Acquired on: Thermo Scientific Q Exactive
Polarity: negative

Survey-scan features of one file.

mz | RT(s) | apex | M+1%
254.939 | 154 | 4.2e4 | -
165.837 | 154 | 4.1e4 | -
281.036 | 154 | 4.0e4 | -
326.111 | 154 | 3.6e4 | -
157.908 | 155 | 4.0e5 | 12
223.029 | 155 | 3.1e5 | -
166.835 | 155 | 2.9e5 | -
141.070 | 155 | 2.2e5 | -
164.838 | 155 | 2.1e5 | -
94.965 | 155 | 2.1e5 | -
166.836 | 155 | 2.0e5 | -
307.112 | 155 | 1.3e5 | -
168.832 | 155 | 1.1e5 | -
79.957 | 155 | 1.1e5 | -
227.023 | 155 | 8.8e4 | -
322.077 | 155 | 7.6e4 | -
261.055 | 155 | 5.4e4 | -
225.026 | 156 | 2.6e5 | -
213.052 | 156 | 8.3e4 | -
122.976 | 156 | 7.6e4 | -
189.034 | 156 | 4.9e4 | -
186.925 | 156 | 4.6e4 | -
319.056 | 156 | 4.0e4 | -
138.056 | 156 | 3.9e4 | -
221.852 | 156 | 3.8e4 | -
191.857 | 156 | 3.7e4 | -
280.076 | 156 | 1.5e5 | -
243.103 | 156 | 1.1e5 | -
197.718 | 156 | 1.1e5 | -
195.723 | 156 | 9.3e4 | -
171.831 | 156 | 8.9e4 | -
111.009 | 156 | 8.9e4 | -
83.001 | 156 | 7.4e4 | -
119.976 | 156 | 7.2e4 | -
199.714 | 156 | 5.8e4 | -
250.048 | 156 | 5.5e4 | -
130.992 | 156 | 5.4e4 | -
248.973 | 156 | 5.1e4 | -
288.107 | 156 | 4.4e4 | -
211.036 | 156 | 4.3e4 | -
111.947 | 156 | 4.3e4 | -
215.037 | 156 | 3.8e4 | -
173.009 | 157 | 3.5e5 | -
172.842 | 157 | 3.0e5 | -
171.832 | 157 | 2.4e5 | -
158.847 | 157 | 2.3e5 | -
132.900 | 157 | 1.9e5 | -
166.051 | 157 | 1.7e5 | -
137.892 | 157 | 1.4e5 | -
112.988 | 157 | 1.1e5 | -
124.988 | 157 | 9.6e4 | -
176.836 | 157 | 8.7e4 | -
152.884 | 157 | 8.0e4 | -
236.971 | 157 | 7.5e4 | -
191.859 | 157 | 6.5e4 | -
151.874 | 157 | 5.6e4 | -
258.055 | 157 | 5.4e4 | -
282.073 | 157 | 5.3e4 | -
97.965 | 157 | 4.9e4 | -
118.030 | 157 | 4.3e4 | -
252.045 | 157 | 4.2e4 | -
219.855 | 157 | 3.6e4 | -
136.862 | 157 | 1.9e5 | -
196.811 | 157 | 1.8e5 | -
189.861 | 157 | 1.3e5 | -
166.833 | 157 | 1.1e5 | -
154.869 | 157 | 1.1e5 | -
157.863 | 157 | 1.0e5 | -
236.005 | 157 | 6.7e4 | -
162.906 | 157 | 4.1e4 | -
282.984 | 157 | 3.8e4 | -
175.840 | 157 | 3.8e4 | -
124.040 | 157 | 3.8e4 | -
162.020 | 157 | 3.7e4 | -
389.291 | 158 | 3.8e5 | 24
174.839 | 158 | 2.4e5 | -
417.322 | 158 | 1.7e5 | 27
139.998 | 158 | 1.4e5 | -
203.799 | 158 | 1.1e5 | -
173.829 | 158 | 8.7e4 | -
150.887 | 158 | 7.9e4 | -
100.004 | 158 | 5.7e4 | -
199.895 | 158 | 5.5e4 | -
169.070 | 158 | 5.3e4 | -
97.000 | 158 | 3.8e4 | -
177.845 | 159 | 7.7e4 | -
156.866 | 159 | 7.5e4 | -
144.992 | 159 | 4.9e4 | -
121.073 | 159 | 4.5e4 | -
141.994 | 159 | 5.4e4 | -
330.919 | 159 | 4.1e4 | -
140.994 | 160 | 3.4e5 | -
126.905 | 160 | 3.2e5 | -
142.991 | 160 | 1.2e5 | -
136.040 | 160 | 6.9e4 | -
266.804 | 160 | 5.4e4 | -
210.842 | 160 | 4.4e4 | -
84.022 | 160 | 4.4e4 | -
122.033 | 160 | 2.9e5 | -
179.842 | 160 | 6.8e4 | -
